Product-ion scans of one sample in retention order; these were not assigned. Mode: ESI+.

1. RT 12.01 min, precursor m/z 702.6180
peakList = [(77.033, 53), (111.084, 39), (148.119, 47), (149.091, 38), (163.099, 53), (177.111, 48), (239.143, 82), (264.240, 40), (271.255, 45), (309.276, 999), (310.278, 260), (355.061, 38), (365.133, 267), (365.183, 57), (391.257, 57), (699.502, 41), (699.563, 59), (700.537, 49)]

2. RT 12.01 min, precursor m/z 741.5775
peakList = [(117.088, 94), (125.093, 94), (250.112, 110), (327.222, 138), (343.218, 89), (395.298, 98), (429.255, 90), (453.309, 110), (455.312, 162), (459.300, 120), (609.470, 129), (680.877, 94), (699.491, 176), (738.571, 184), (738.631, 196), (739.538, 408), (739.604, 750), (741.583, 999)]

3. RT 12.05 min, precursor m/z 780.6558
peakList = [(89.052, 39), (149.097, 45), (165.078, 45), (177.110, 68), (184.069, 61), (241.212, 40), (254.224, 40), (255.229, 999), (256.233, 144), (283.260, 155), (297.089, 84), (297.277, 60), (609.477, 58), (633.441, 45), (646.521, 45), (777.573, 110), (777.631, 236), (778.621, 145)]

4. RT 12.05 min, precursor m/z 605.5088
peakList = [(83.081, 124), (123.111, 111), (125.097, 117), (147.115, 225), (175.144, 93), (247.241, 191), (261.107, 95), (261.143, 103), (262.152, 127), (282.241, 94), (307.305, 145), (311.288, 164), (325.220, 101), (327.228, 411), (352.227, 100), (365.129, 310), (602.612, 135), (605.514, 999)]

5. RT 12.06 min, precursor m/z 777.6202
peakList = [(189.090, 103), (255.230, 999), (256.226, 98), (283.258, 143), (297.280, 106), (298.284, 91), (305.230, 84), (583.458, 90), (609.479, 96), (632.478, 108), (710.530, 79), (711.156, 94), (773.600, 96), (774.551, 118), (775.545, 105), (775.589, 141), (775.638, 96), (777.621, 708)]

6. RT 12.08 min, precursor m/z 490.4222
peakList = [(147.076, 59), (149.091, 43), (154.091, 48), (155.102, 45), (165.087, 387), (166.137, 41), (175.105, 38), (203.021, 50), (207.101, 999), (208.099, 137), (216.920, 43), (227.196, 103), (431.384, 41), (469.477, 36), (473.423, 82), (487.348, 96), (487.721, 40), (488.312, 51)]

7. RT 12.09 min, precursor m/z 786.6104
peakList = [(184.070, 509), (257.232, 127), (279.089, 335), (297.094, 444), (336.145, 127), (421.367, 127), (439.364, 127), (445.233, 704), (446.229, 148), (481.361, 140), (533.439, 131), (605.493, 182), (765.888, 164), (783.526, 152), (783.642, 447), (784.517, 283), (784.583, 248), (786.606, 999)]

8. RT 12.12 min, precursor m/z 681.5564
peakList = [(337.102, 470), (338.102, 87), (365.134, 999), (366.136, 280), (367.138, 30), (397.276, 41), (681.560, 115)]

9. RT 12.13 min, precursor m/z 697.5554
peakList = [(147.012, 79), (147.117, 144), (215.062, 93), (217.130, 173), (226.945, 120), (247.053, 79), (255.006, 91), (329.284, 88), (331.221, 108), (340.254, 74), (362.228, 75), (385.202, 73), (413.265, 172), (631.468, 83), (632.483, 106), (695.521, 154), (695.573, 628), (697.555, 999)]

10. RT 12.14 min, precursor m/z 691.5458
peakList = [(128.146, 87), (133.078, 115), (207.135, 70), (227.166, 79), (255.228, 790), (256.229, 199), (269.135, 81), (283.262, 410), (284.260, 137), (297.272, 396), (309.274, 84), (350.277, 97), (377.231, 80), (403.245, 135), (404.244, 118), (688.518, 177), (689.528, 214), (691.547, 999)]

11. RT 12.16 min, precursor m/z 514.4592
peakList = [(86.092, 82), (121.092, 97), (141.080, 82), (145.082, 88), (165.085, 999), (166.096, 192), (175.144, 83), (179.095, 88), (204.115, 81), (205.121, 75), (255.053, 92), (256.257, 191), (283.260, 124), (304.235, 88), (327.276, 95), (445.232, 87), (455.382, 113), (458.268, 91)]

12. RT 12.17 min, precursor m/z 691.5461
peakList = [(165.084, 45), (227.140, 44), (255.229, 999), (256.233, 42), (283.260, 179), (297.274, 149), (321.028, 40), (353.263, 71), (375.243, 55), (403.237, 144), (404.248, 51), (465.370, 66), (631.465, 50), (667.771, 61), (688.536, 43), (689.501, 90), (689.545, 236), (691.540, 571)]

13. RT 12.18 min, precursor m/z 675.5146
peakList = [(226.946, 33), (255.224, 30), (283.259, 89), (309.279, 38), (327.220, 37), (337.104, 495), (338.103, 33), (365.134, 999), (366.137, 51), (387.256, 40), (388.249, 38), (389.232, 50), (563.392, 43), (564.396, 43), (609.485, 115), (672.520, 109), (673.517, 102), (675.523, 189)]

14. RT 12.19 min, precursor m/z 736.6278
peakList = [(147.110, 37), (150.060, 33), (209.113, 45), (215.148, 44), (255.229, 999), (256.230, 97), (283.261, 151), (297.283, 72), (327.229, 49), (339.330, 34), (343.289, 34), (411.355, 38), (455.310, 31), (609.476, 46), (733.465, 37), (733.567, 36), (734.551, 33), (736.636, 187)]

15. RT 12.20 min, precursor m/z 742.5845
peakList = [(107.045, 140), (143.100, 150), (145.099, 191), (161.135, 144), (226.954, 296), (256.234, 382), (258.227, 134), (275.290, 157), (290.217, 139), (309.267, 203), (380.320, 134), (411.359, 159), (609.477, 202), (739.564, 623), (740.544, 337), (740.586, 263), (740.646, 149), (742.590, 999)]

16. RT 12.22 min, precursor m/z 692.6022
peakList = [(119.094, 73), (151.102, 82), (175.111, 102), (187.148, 90), (227.150, 88), (255.228, 999), (256.227, 81), (267.154, 85), (277.173, 74), (283.260, 387), (297.276, 131), (309.268, 76), (365.129, 75), (380.252, 71), (404.247, 114), (689.544, 99), (690.517, 112), (690.565, 88)]

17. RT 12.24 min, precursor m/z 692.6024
peakList = [(109.109, 61), (124.043, 53), (133.098, 54), (149.128, 75), (177.110, 77), (209.145, 82), (233.153, 62), (241.150, 68), (255.228, 999), (256.230, 149), (283.262, 253), (285.278, 63), (297.276, 83), (355.285, 56), (512.670, 54), (623.547, 70), (689.531, 82), (690.564, 66)]

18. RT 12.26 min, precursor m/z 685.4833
peakList = [(115.070, 568), (117.087, 572), (157.119, 479), (175.130, 999), (215.141, 402), (233.173, 556), (291.212, 488), (313.269, 263), (438.288, 322), (447.291, 573), (505.329, 607), (561.364, 251), (563.380, 547), (621.418, 538), (666.636, 292), (679.457, 478), (682.558, 303), (683.555, 438)]

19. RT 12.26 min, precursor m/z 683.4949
peakList = [(175.129, 341), (215.155, 141), (233.171, 293), (337.101, 346), (338.104, 456), (349.263, 128), (365.134, 700), (366.138, 999), (367.140, 222), (389.246, 165), (409.768, 168), (447.300, 204), (467.307, 176), (505.330, 244), (563.377, 141), (621.412, 169), (679.461, 264), (681.562, 327)]

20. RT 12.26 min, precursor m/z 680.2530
peakList = [(117.085, 60), (337.103, 429), (338.105, 89), (365.132, 999), (366.137, 244), (367.138, 34)]

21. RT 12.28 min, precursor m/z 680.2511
peakList = [(337.102, 473), (338.106, 79), (365.133, 999), (366.139, 182), (563.375, 30)]

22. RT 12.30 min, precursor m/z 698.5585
peakList = [(125.058, 120), (181.051, 176), (183.063, 123), (207.139, 136), (215.016, 186), (253.071, 230), (256.236, 129), (267.157, 166), (281.247, 278), (309.273, 249), (311.302, 123), (387.246, 209), (415.267, 156), (560.500, 156), (629.493, 128), (695.584, 812), (696.586, 533), (698.560, 999)]

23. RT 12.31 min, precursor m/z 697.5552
peakList = [(151.108, 54), (163.067, 67), (181.045, 104), (207.066, 52), (215.015, 58), (226.950, 52), (235.059, 93), (253.075, 53), (255.226, 102), (383.216, 48), (387.251, 113), (411.246, 52), (413.267, 58), (627.439, 57), (632.460, 91), (695.531, 67), (695.583, 278), (697.558, 999)]

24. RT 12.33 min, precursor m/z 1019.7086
peakList = [(117.087, 250), (157.118, 234), (175.132, 196), (215.142, 135), (233.175, 247), (235.157, 208), (302.205, 296), (302.706, 127), (622.418, 120), (737.511, 112), (969.661, 124), (1014.743, 141), (1015.275, 125), (1016.227, 492), (1016.723, 999), (1017.242, 749), (1017.730, 417), (1019.714, 503)]

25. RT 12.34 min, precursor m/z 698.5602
peakList = [(109.097, 147), (163.073, 214), (207.132, 198), (217.159, 105), (221.112, 101), (222.140, 111), (253.069, 388), (267.155, 107), (281.248, 143), (309.274, 116), (383.212, 146), (387.254, 181), (560.503, 175), (561.500, 110), (695.510, 144), (695.586, 406), (696.586, 394), (698.559, 999)]

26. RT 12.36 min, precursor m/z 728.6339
peakList = [(133.083, 118), (134.999, 81), (152.144, 82), (177.165, 67), (181.191, 63), (205.163, 61), (233.110, 60), (279.151, 72), (286.212, 90), (293.201, 71), (299.294, 65), (307.260, 999), (308.228, 65), (308.267, 114), (309.281, 87), (687.477, 68), (725.563, 121), (726.585, 120)]

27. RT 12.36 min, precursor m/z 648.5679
peakList = [(239.122, 56), (255.230, 104), (283.262, 37), (337.102, 999), (338.107, 133)]

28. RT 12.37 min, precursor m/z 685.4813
peakList = [(115.071, 349), (117.087, 900), (166.122, 288), (175.129, 930), (186.120, 285), (233.170, 780), (291.212, 550), (380.239, 308), (389.246, 562), (438.284, 471), (447.289, 999), (467.303, 514), (496.324, 285), (505.330, 903), (563.377, 431), (564.377, 275), (621.421, 562), (679.457, 609)]

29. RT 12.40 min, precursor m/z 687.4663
peakList = [(117.087, 473), (175.128, 713), (215.140, 558), (233.170, 549), (244.165, 553), (351.219, 548), (371.234, 561), (380.240, 474), (389.247, 690), (438.281, 469), (447.290, 999), (466.294, 458), (467.311, 457), (505.331, 890), (525.351, 496), (563.371, 697), (621.415, 590), (679.454, 583)]

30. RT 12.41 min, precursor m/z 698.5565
peakList = [(139.070, 125), (207.137, 213), (221.147, 130), (253.067, 544), (254.075, 217), (267.249, 153), (281.251, 219), (309.134, 180), (403.240, 134), (560.498, 709), (561.502, 338), (636.492, 136), (678.129, 176), (695.531, 219), (695.576, 999), (696.521, 222), (696.577, 497), (698.556, 896)]

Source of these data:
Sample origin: Homo sapiens
Mass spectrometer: maXis
Study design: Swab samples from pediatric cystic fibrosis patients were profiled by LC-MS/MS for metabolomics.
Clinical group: pediatric cystic fibrosis
Method: maXis LC-MS/MS
Project: Pediatric CF samples
